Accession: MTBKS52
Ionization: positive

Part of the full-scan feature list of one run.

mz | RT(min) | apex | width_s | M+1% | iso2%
455.120 | 0.89 | 1.4e3 | 2 | 19 | 17
249.044 | 0.89 | 7.6e1 | 3 | - | -
293.068 | 0.90 | 9.3e2 | 3 | - | -
138.056 | 0.90 | 3.7e2 | 3 | - | -
148.063 | 0.90 | 3.5e2 | 4 | - | -
247.047 | 0.90 | 1.4e2 | 3 | - | -
116.070 | 0.91 | 4.4e2 | 2 | - | -
490.185 | 0.91 | 2.7e2 | 5 | 24 | -
543.139 | 0.92 | 8.1e2 | 5 | 21 | -
335.070 | 0.92 | 4.7e2 | 3 | - | -
325.116 | 0.92 | 3.9e2 | 2 | - | -
503.214 | 0.92 | 2.3e2 | 3 | - | -
343.129 | 0.92 | 2.2e2 | 2 | - | -
127.041 | 0.92 | 2.2e2 | 3 | - | -
783.224 | 0.92 | 1.7e2 | 3 | - | -
145.052 | 0.92 | 1.6e2 | 2 | - | -
123.058 | 0.92 | 1.4e2 | 2 | - | -
476.166 | 0.92 | 1.1e2 | 3 | - | -
706.191 | 0.92 | 9.3e1 | 2 | - | -
523.199 | 0.92 | 8.4e1 | 2 | - | -
348.073 | 0.93 | 9.5e2 | 3 | - | -
543.136 | 0.93 | 6.6e2 | 4 | 26 | -
276.124 | 0.93 | 4.0e2 | 3 | - | -
1065.325 | 0.93 | 1.8e2 | 4 | - | -
161.095 | 0.93 | 1.4e2 | 3 | - | -
489.204 | 0.93 | 1.4e2 | 4 | - | -
279.052 | 0.93 | 1.3e2 | 5 | - | -
261.047 | 0.93 | 1.3e2 | 5 | - | -
163.063 | 0.93 | 9.2e1 | 3 | - | -
514.137 | 0.93 | 7.7e1 | 3 | - | -
152.062 | 0.93 | 6.8e1 | 2 | - | -
136.065 | 0.93 | 6.6e1 | 3 | - | -
381.068 | 0.94 | 3.3e3 | 4 | - | -
382.083 | 0.94 | 9.2e2 | 5 | - | -
383.083 | 0.94 | 8.0e2 | 5 | 16 | -
723.205 | 0.94 | 4.8e2 | 4 | 27 | -
365.109 | 0.94 | 4.3e2 | 4 | 17 | -
1407.438 | 0.94 | 1.2e2 | 3 | - | -
381.551 | 0.94 | 1.1e2 | 3 | - | -
707.218 | 0.94 | 1.1e2 | 3 | - | -
738.158 | 0.94 | 8.8e1 | 3 | - | -
265.023 | 0.94 | 8.5e1 | 7 | - | -
643.176 | 0.94 | 8.0e1 | 3 | - | -
460.208 | 0.95 | 4.3e2 | 3 | 19 | -
118.087 | 0.96 | 3.1e2 | 4 | - | -
185.012 | 0.96 | 6.4e1 | 2 | - | -
859.130 | 0.96 | 1.3e2 | 6 | - | -
242.994 | 0.97 | 3.8e2 | 3 | - | -
277.037 | 0.97 | 2.7e2 | 8 | 12 | -
623.071 | 0.97 | 8.8e1 | 2 | - | -
517.017 | 0.98 | 1.8e2 | 7 | 19 | 25
165.059 | 0.99 | 8.5e1 | 14 | - | -
276.124 | 1.23 | 7.6e1 | 4 | - | -
118.088 | 1.32 | 2.4e2 | 3 | 6 | -
349.081 | 1.32 | 1.6e2 | 3 | - | -
277.038 | 1.33 | 1.8e2 | 3 | - | -
146.095 | 1.33 | 6.8e1 | 5 | - | -
364.071 | 1.34 | 9.2e1 | 3 | - | -
185.013 | 1.35 | 1.1e2 | 5 | - | -
381.088 | 1.40 | 8.9e1 | 4 | - | -
150.061 | 1.43 | 1.4e2 | 7 | - | -
133.037 | 1.43 | 8.0e1 | 6 | - | -
242.997 | 1.49 | 1.6e2 | 5 | - | -
169.017 | 1.50 | 1.3e2 | 4 | - | -
440.995 | 1.50 | 7.8e1 | 5 | - | -
393.990 | 1.51 | 2.9e2 | 4 | - | -
437.979 | 1.51 | 2.4e2 | 4 | - | -
129.021 | 1.51 | 2.3e2 | 5 | - | -
438.988 | 1.51 | 2.0e2 | 4 | - | -
157.017 | 1.51 | 8.0e1 | 6 | - | -
139.004 | 1.52 | 2.0e2 | 4 | - | -
230.995 | 1.52 | 8.1e1 | 4 | - | -
337.095 | 1.54 | 1.7e2 | 4 | - | -
141.962 | 1.75 | 6.4e1 | 9 | - | -
123.046 | 1.78 | 3.1e2 | 10 | 10 | -
643.177 | 1.80 | 2.3e2 | 4 | 27 | -
322.595 | 1.80 | 1.0e2 | 3 | 62 | -
322.089 | 1.81 | 3.2e2 | 3 | 20 | -
330.067 | 1.81 | 2.6e2 | 4 | 15 | -
332.142 | 1.82 | 2.2e2 | 3 | 18 | -
229.160 | 1.84 | 7.2e1 | 6 | - | -
182.082 | 1.87 | 5.4e2 | 5 | - | -
165.056 | 1.87 | 3.5e2 | 15 | - | -
136.078 | 1.87 | 1.9e2 | 5 | - | -
484.126 | 1.87 | 7.5e1 | 3 | - | -
123.044 | 1.87 | 7.1e1 | 4 | - | -
307.085 | 1.88 | 3.1e2 | 3 | 27 | -
613.167 | 1.88 | 2.7e2 | 3 | 29 | -
346.062 | 1.88 | 2.4e2 | 4 | - | -
183.091 | 1.88 | 7.8e1 | 2 | 15 | -
308.091 | 1.88 | 6.9e1 | 4 | - | -
166.063 | 1.88 | 6.3e1 | 3 | - | -
101.025 | 1.89 | 1.2e2 | 5 | - | -
152.059 | 1.89 | 8.8e1 | 4 | - | -
132.101 | 1.95 | 4.8e2 | 4 | - | -
348.077 | 1.95 | 3.2e2 | 5 | - | -
269.114 | 1.97 | 5.0e2 | 3 | - | -
136.065 | 1.98 | 3.3e2 | 4 | - | -
284.109 | 2.03 | 6.4e1 | 3 | - | -
152.059 | 2.04 | 1.2e2 | 5 | - | -
133.108 | 2.04 | 9.4e1 | 4 | - | -
152.062 | 2.05 | 9.9e1 | 4 | - | -
229.155 | 2.09 | 6.5e1 | 3 | - | -
141.963 | 2.10 | 7.0e1 | 16 | - | -
346.119 | 2.11 | 1.3e2 | 4 | - | -
334.168 | 2.11 | 1.8e2 | 4 | 20 | -
229.159 | 2.16 | 1.1e2 | 3 | - | -
203.145 | 2.26 | 8.0e1 | 3 | - | -
189.127 | 2.31 | 6.8e1 | 2 | - | -
283.140 | 2.33 | 7.8e1 | 4 | - | -
217.160 | 2.38 | 8.7e1 | 2 | - | -
247.137 | 2.45 | 8.9e1 | 4 | - | -
113.968 | 2.47 | 6.4e1 | 21 | - | -
286.183 | 2.49 | 7.5e1 | 3 | - | -
167.093 | 2.54 | 2.7e2 | 3 | - | -
121.086 | 2.54 | 1.6e2 | 3 | - | -
131.053 | 2.54 | 9.0e1 | 3 | - | -
434.167 | 2.60 | 1.1e2 | 4 | - | -
384.127 | 2.62 | 7.5e1 | 3 | - | -
203.143 | 2.64 | 1.1e2 | 2 | - | -
281.155 | 2.66 | 1.7e2 | 4 | - | -
220.120 | 2.70 | 5.7e2 | 3 | - | -
308.100 | 2.70 | 1.2e2 | 3 | - | -
404.155 | 2.71 | 1.5e2 | 3 | 22 | 11
422.166 | 2.71 | 7.5e1 | 3 | - | -
219.139 | 2.71 | 2.5e2 | 3 | - | -
279.145 | 2.73 | 6.4e1 | 3 | - | -
404.155 | 2.77 | 1.4e2 | 3 | - | -
219.054 | 2.77 | 1.6e2 | 3 | - | -
158.967 | 2.81 | 6.4e1 | 16 | - | -
203.144 | 2.84 | 1.6e2 | 3 | - | -
233.153 | 2.84 | 1.5e2 | 2 | - | -
231.180 | 2.89 | 6.8e1 | 3 | - | -
474.181 | 2.91 | 7.5e2 | 3 | 26 | -
243.143 | 2.93 | 7.5e1 | 3 | - | -
158.967 | 3.01 | 7.2e1 | 29 | - | -
141.964 | 3.05 | 7.2e1 | 55 | 11 | -
253.123 | 3.08 | 8.4e1 | 3 | - | -
235.148 | 3.08 | 6.6e1 | 3 | - | -
229.161 | 3.10 | 8.8e1 | 8 | - | -
448.199 | 3.13 | 8.5e2 | 3 | 25 | -
188.068 | 3.19 | 7.4e2 | 4 | - | -
205.100 | 3.19 | 4.3e2 | 3 | - | -
307.174 | 3.20 | 1.5e2 | 4 | 22 | -
561.249 | 3.25 | 4.7e2 | 3 | - | -
338.095 | 3.28 | 3.6e2 | 4 | - | -
359.239 | 3.30 | 1.4e2 | 3 | - | -
231.176 | 3.34 | 2.5e2 | 3 | - | -
730.173 | 3.35 | 7.2e1 | 3 | - | -
374.241 | 3.49 | 6.3e1 | 4 | - | -
611.172 | 3.50 | 1.2e2 | 3 | - | -
581.146 | 3.59 | 5.6e3 | 3 | - | -
582.161 | 3.59 | 2.2e3 | 3 | 30 | -
580.149 | 3.59 | 1.5e2 | 4 | - | -
613.149 | 3.59 | 1.3e2 | 3 | - | -
608.121 | 3.59 | 9.2e1 | 2 | - | -
436.183 | 3.60 | 1.4e2 | 12 | - | -
563.143 | 3.60 | 1.0e2 | 3 | - | -
579.145 | 3.60 | 1.0e2 | 3 | - | -
693.090 | 3.62 | 1.2e2 | 4 | - | -
438.199 | 3.63 | 2.4e2 | 2 | 24 | -
177.059 | 3.64 | 1.2e2 | 4 | - | -
449.116 | 3.65 | 8.5e1 | 5 | - | -
444.220 | 3.66 | 8.0e1 | 2 | - | -
401.165 | 3.70 | 9.6e1 | 3 | - | -
141.963 | 3.70 | 7.6e1 | 51 | - | -
437.210 | 3.71 | 1.3e2 | 3 | 24 | -
245.190 | 3.75 | 7.5e1 | 2 | - | -
408.185 | 3.76 | 2.2e2 | 3 | 18 | -
595.172 | 3.77 | 3.0e2 | 3 | - | -
265.162 | 3.77 | 1.3e2 | 4 | - | -
171.103 | 3.78 | 1.2e2 | 4 | - | -
613.154 | 3.80 | 1.2e2 | 6 | - | -
1214.221 | 3.80 | 6.6e1 | 6 | 100 | -
580.150 | 3.81 | 1.5e2 | 6 | - | -
406.173 | 3.82 | 1.7e2 | 13 | - | -
408.188 | 3.84 | 2.4e2 | 3 | - | -
582.160 | 3.86 | 2.3e3 | 3 | 30 | 8
1161.310 | 3.86 | 2.5e2 | 3 | - | -
245.192 | 3.86 | 2.4e2 | 3 | - | -
563.146 | 3.86 | 1.4e2 | 6 | 31 | -
579.144 | 3.86 | 9.3e1 | 6 | - | -
608.115 | 3.86 | 8.7e1 | 6 | - | -
1741.456 | 3.86 | 6.5e1 | 2 | 71 | -
1145.313 | 3.87 | 1.8e2 | 2 | - | -
422.166 | 3.87 | 8.4e1 | 2 | 25 | -
566.164 | 3.88 | 2.6e3 | 3 | 27 | 6
547.152 | 3.88 | 1.9e2 | 3 | - | -
1129.319 | 3.88 | 1.6e2 | 2 | 55 | -
1183.242 | 3.88 | 6.5e1 | 3 | - | -
592.125 | 3.88 | 6.2e1 | 2 | - | -
233.088 | 3.90 | 1.1e2 | 2 | - | -
171.104 | 3.90 | 6.5e1 | 4 | - | -
610.157 | 3.92 | 1.5e2 | 5 | - | -
209.157 | 3.92 | 8.8e1 | 3 | - | -
612.174 | 3.92 | 2.7e3 | 3 | 31 | 8
449.120 | 3.92 | 1.8e2 | 2 | 21 | -
664.084 | 3.92 | 1.3e2 | 3 | - | -
665.093 | 3.92 | 1.1e2 | 3 | 37 | -
1274.238 | 3.92 | 6.8e1 | 3 | - | -
515.148 | 3.93 | 8.3e1 | 3 | - | -
757.231 | 3.97 | 9.4e1 | 3 | - | -
727.218 | 3.97 | 6.5e1 | 4 | - | -
595.173 | 3.99 | 6.0e2 | 3 | 29 | -
337.057 | 4.00 | 9.0e2 | 3 | - | -
338.065 | 4.00 | 2.0e2 | 6 | - | -
355.077 | 4.00 | 1.6e2 | 5 | 16 | -
141.963 | 4.00 | 6.3e1 | 14 | - | -
610.269 | 4.02 | 1.1e2 | 3 | - | -
652.819 | 4.03 | 1.8e2 | 2 | 34 | -
245.191 | 4.05 | 2.5e2 | 3 | - | -
547.155 | 4.05 | 1.5e2 | 3 | - | -
566.164 | 4.06 | 2.2e3 | 3 | 31 | -
727.217 | 4.08 | 1.9e2 | 3 | 34 | -
730.060 | 4.08 | 1.4e2 | 3 | - | -
438.000 | 4.08 | 9.3e1 | 3 | - | -
434.029 | 4.08 | 7.9e1 | 4 | - | -
340.080 | 4.08 | 6.4e2 | 3 | 25 | -
611.175 | 4.10 | 1.6e2 | 4 | - | -
610.268 | 4.10 | 9.2e1 | 5 | - | -
449.108 | 4.11 | 2.2e3 | 3 | - | -
450.119 | 4.11 | 6.3e2 | 3 | - | -
611.167 | 4.11 | 1.4e2 | 5 | - | -
451.117 | 4.12 | 1.7e2 | 3 | 26 | -
151.042 | 4.12 | 6.8e1 | 3 | - | -
565.139 | 4.15 | 6.3e3 | 2 | - | -
566.165 | 4.15 | 3.4e3 | 4 | 30 | 7
547.151 | 4.15 | 2.9e2 | 3 | 32 | 6
1129.312 | 4.15 | 2.0e2 | 4 | - | -
618.080 | 4.15 | 6.8e1 | 5 | - | -
1182.236 | 4.16 | 9.6e1 | 3 | 112 | 54
181.056 | 4.19 | 6.7e1 | 4 | - | -
611.175 | 4.19 | 6.3e1 | 7 | - | -
237.193 | 4.25 | 8.3e1 | 3 | - | -
596.176 | 4.28 | 4.3e3 | 4 | 35 | 8
433.121 | 4.28 | 3.8e2 | 3 | 30 | -
649.092 | 4.28 | 1.6e2 | 3 | 35 | 33
596.179 | 4.29 | 4.2e3 | 2 | 35 | 8
648.088 | 4.29 | 2.0e2 | 3 | - | -
1243.249 | 4.29 | 1.4e2 | 4 | - | -
552.322 | 4.30 | 7.0e1 | 3 | - | -
536.236 | 4.30 | 6.6e1 | 4 | - | -
636.253 | 4.30 | 6.4e1 | 3 | - | -
480.229 | 4.33 | 7.2e2 | 3 | 30 | -
338.092 | 4.33 | 6.6e1 | 3 | - | -
741.220 | 4.36 | 6.2e1 | 3 | 38 | -
179.074 | 4.38 | 1.2e2 | 3 | - | -
757.206 | 4.39 | 5.5e3 | 3 | 37 | 11
565.165 | 4.39 | 2.9e2 | 4 | 33 | -
787.216 | 4.41 | 4.9e3 | 3 | 36 | 12
626.190 | 4.41 | 4.2e3 | 3 | 33 | 7
482.245 | 4.41 | 6.9e2 | 3 | 26 | -
629.208 | 4.41 | 1.2e2 | 3 | - | -
679.108 | 4.41 | 1.2e2 | 5 | 36 | -
285.175 | 4.41 | 7.1e1 | 2 | - | -
463.131 | 4.42 | 2.0e2 | 3 | 30 | -
678.099 | 4.42 | 1.4e2 | 4 | - | -
1411.390 | 4.42 | 8.8e1 | 3 | 77 | -
1303.268 | 4.42 | 8.0e1 | 3 | - | -
819.206 | 4.42 | 6.6e1 | 4 | - | -
679.098 | 4.43 | 1.5e2 | 5 | 28 | -
579.182 | 4.44 | 8.7e1 | 7 | - | -
480.230 | 4.47 | 5.9e2 | 4 | 30 | -
468.242 | 4.47 | 2.4e2 | 3 | - | -
482.246 | 4.50 | 4.1e2 | 3 | - | -
771.217 | 4.50 | 9.0e1 | 3 | 36 | -
801.236 | 4.51 | 1.1e2 | 3 | - | -
683.155 | 4.52 | 6.1e2 | 3 | 31 | -
715.145 | 4.53 | 1.0e2 | 3 | - | -
332.227 | 4.53 | 8.5e1 | 3 | - | -
279.176 | 4.54 | 1.3e2 | 3 | - | -
433.119 | 4.56 | 4.9e2 | 3 | 31 | -
496.233 | 4.56 | 6.4e1 | 2 | - | -
757.212 | 4.58 | 8.2e1 | 3 | - | -
141.963 | 4.58 | 7.5e1 | 10 | - | -
787.228 | 4.59 | 8.9e1 | 4 | - | -
347.175 | 4.62 | 8.2e1 | 4 | - | -
339.077 | 4.63 | 2.4e2 | 3 | - | -
503.197 | 4.65 | 6.9e2 | 3 | 31 | -
311.135 | 4.65 | 1.8e2 | 3 | - | -
341.145 | 4.65 | 1.6e2 | 3 | - | -
323.135 | 4.65 | 1.5e2 | 3 | - | -
520.206 | 4.65 | 1.2e2 | 3 | - | -
358.149 | 4.65 | 6.7e1 | 2 | - | -
757.204 | 4.66 | 3.6e2 | 3 | 39 | -
593.159 | 4.66 | 1.4e2 | 4 | - | -
468.244 | 4.66 | 1.1e2 | 2 | - | -
538.239 | 4.67 | 9.1e1 | 4 | 44 | -
788.218 | 4.67 | 6.7e1 | 3 | 57 | -
609.190 | 4.67 | 6.7e1 | 5 | - | -
147.047 | 4.68 | 1.4e2 | 3 | - | -
331.160 | 4.69 | 1.3e2 | 3 | - | -
463.129 | 4.71 | 7.7e2 | 3 | 23 | 6
449.115 | 4.73 | 2.2e2 | 3 | - | -
141.964 | 4.73 | 8.3e1 | 12 | - | -
158.966 | 4.76 | 6.6e1 | 22 | - | -
321.068 | 4.77 | 1.7e2 | 3 | - | -
624.284 | 4.84 | 7.2e1 | 9 | - | -
802.237 | 4.85 | 4.3e3 | 3 | 33 | 8
805.228 | 4.85 | 1.1e2 | 3 | - | -
855.147 | 4.85 | 8.3e1 | 3 | - | -
177.059 | 4.85 | 7.6e1 | 6 | - | -
1602.450 | 4.85 | 7.2e1 | 2 | - | -
741.208 | 4.86 | 6.1e3 | 3 | 37 | 12
1571.443 | 4.86 | 8.5e1 | 3 | 62 | -
493.139 | 4.87 | 9.6e2 | 3 | 27 | 7
331.084 | 4.87 | 8.1e2 | 3 | - | -
1542.449 | 4.87 | 7.8e1 | 3 | - | -
771.197 | 4.88 | 1.1e4 | 2 | - | -
772.223 | 4.88 | 5.6e3 | 4 | 32 | 8
332.093 | 4.88 | 1.4e2 | 5 | - | -
824.140 | 4.88 | 1.1e2 | 4 | - | -
1541.425 | 4.88 | 1.1e2 | 3 | - | -
825.135 | 4.89 | 1.3e2 | 2 | 48 | 39
385.136 | 4.90 | 1.3e2 | 3 | - | -
655.196 | 4.91 | 5.8e2 | 2 | 31 | -
509.136 | 4.91 | 8.5e1 | 3 | 28 | -
301.079 | 4.92 | 6.4e1 | 2 | - | -
595.174 | 4.94 | 9.0e1 | 13 | - | -
515.161 | 4.95 | 2.9e2 | 3 | 31 | -
182.195 | 4.97 | 8.5e1 | 5 | - | -
109.103 | 4.99 | 9.3e1 | 3 | - | -
671.197 | 4.99 | 8.2e1 | 4 | - | -
569.323 | 5.01 | 1.3e2 | 3 | - | -
594.274 | 5.02 | 1.2e2 | 10 | - | -
639.198 | 5.03 | 1.8e3 | 3 | 34 | 9
609.190 | 5.06 | 1.5e2 | 3 | - | -
577.163 | 5.09 | 7.4e2 | 4 | 33 | 10
442.236 | 5.11 | 8.1e1 | 3 | - | -
307.111 | 5.11 | 7.4e1 | 4 | - | -
625.185 | 5.12 | 4.3e2 | 3 | 29 | -
317.037 | 5.12 | 8.2e1 | 5 | - | -
447.194 | 5.12 | 7.5e1 | 4 | - | -
741.211 | 5.12 | 9.7e2 | 4 | 40 | 12
141.962 | 5.14 | 7.6e1 | 24 | - | -
787.222 | 5.14 | 6.7e1 | 4 | - | -
801.234 | 5.15 | 2.6e2 | 3 | 49 | 18
771.222 | 5.17 | 8.8e2 | 4 | 39 | 14
639.205 | 5.18 | 9.0e1 | 5 | - | -
353.094 | 5.23 | 3.6e2 | 7 | 22 | -
859.198 | 5.26 | 2.5e2 | 3 | 35 | -
149.047 | 5.27 | 1.9e2 | 3 | - | -
492.139 | 5.29 | 8.5e1 | 6 | - | -
493.127 | 5.29 | 4.2e3 | 3 | 39 | -
985.271 | 5.29 | 1.3e3 | 3 | 50 | 17
495.150 | 5.29 | 4.6e2 | 4 | 21 | -
522.251 | 5.29 | 7.3e1 | 5 | - | -
492.128 | 5.30 | 9.3e1 | 4 | - | -
1038.181 | 5.30 | 9.0e1 | 5 | 98 | 40
331.089 | 5.30 | 7.5e1 | 5 | - | -
214.185 | 5.31 | 2.0e2 | 4 | 18 | -
463.130 | 5.33 | 2.6e2 | 3 | 27 | -
507.122 | 5.33 | 6.4e1 | 5 | 43 | 38
520.243 | 5.41 | 7.8e1 | 3 | - | -
659.204 | 5.47 | 8.7e1 | 4 | - | -
158.965 | 5.49 | 7.5e1 | 19 | - | -
744.225 | 5.50 | 1.1e2 | 3 | - | -
831.240 | 5.51 | 5.9e2 | 5 | 42 | 15
493.141 | 5.52 | 6.2e2 | 4 | 25 | 7
515.160 | 5.53 | 2.0e2 | 5 | 29 | -
745.208 | 5.53 | 1.8e2 | 5 | 37 | -
141.966 | 5.53 | 6.7e1 | 5 | - | -
689.216 | 5.54 | 7.0e2 | 4 | 39 | -
719.226 | 5.54 | 5.9e2 | 4 | 39 | 12
754.262 | 5.54 | 1.1e2 | 4 | 42 | -
801.230 | 5.56 | 8.2e1 | 4 | - | -
595.302 | 5.58 | 1.1e2 | 4 | - | -
433.251 | 5.58 | 9.8e1 | 5 | 27 | -
666.234 | 5.58 | 7.2e1 | 3 | - | -
659.206 | 5.65 | 1.2e2 | 4 | - | -
719.231 | 5.65 | 1.1e2 | 3 | - | -
599.311 | 5.67 | 7.2e1 | 3 | - | -
801.231 | 5.67 | 5.5e2 | 5 | 43 | -
567.174 | 5.69 | 1.2e2 | 4 | 35 | -
769.212 | 5.69 | 6.6e1 | 8 | 53 | -
739.201 | 5.71 | 1.0e2 | 5 | 43 | -
689.215 | 5.73 | 6.8e2 | 4 | 37 | -
771.222 | 5.75 | 1.1e2 | 4 | - | -
213.153 | 5.77 | 1.1e2 | 4 | - | -
411.043 | 5.78 | 4.4e2 | 6 | 23 | -
411.046 | 5.79 | 4.3e2 | 6 | 24 | -
331.088 | 5.79 | 7.4e1 | 4 | - | -
579.142 | 5.82 | 1.5e2 | 5 | - | -
557.172 | 5.84 | 2.5e2 | 5 | 41 | -
113.967 | 5.85 | 6.9e1 | 93 | - | -
211.137 | 5.99 | 1.3e2 | 5 | - | -
113.965 | 6.00 | 6.3e1 | 6 | - | -
699.205 | 6.06 | 1.6e2 | 5 | 45 | 13
659.205 | 6.08 | 8.7e1 | 6 | 46 | -
689.216 | 6.11 | 2.2e2 | 6 | 32 | -
430.134 | 6.33 | 8.1e1 | 7 | - | -
873.188 | 6.41 | 7.2e1 | 7 | - | -
761.236 | 6.43 | 9.8e2 | 7 | 41 | 13
557.172 | 6.43 | 4.3e2 | 7 | 32 | -
796.273 | 6.43 | 2.3e2 | 7 | 43 | -
801.229 | 6.43 | 8.8e1 | 7 | - | -
419.105 | 6.49 | 8.5e1 | 6 | - | -
113.967 | 6.73 | 7.8e1 | 43 | - | -
332.090 | 7.09 | 9.8e1 | 4 | - | -
331.086 | 7.12 | 5.3e2 | 10 | 21 | -
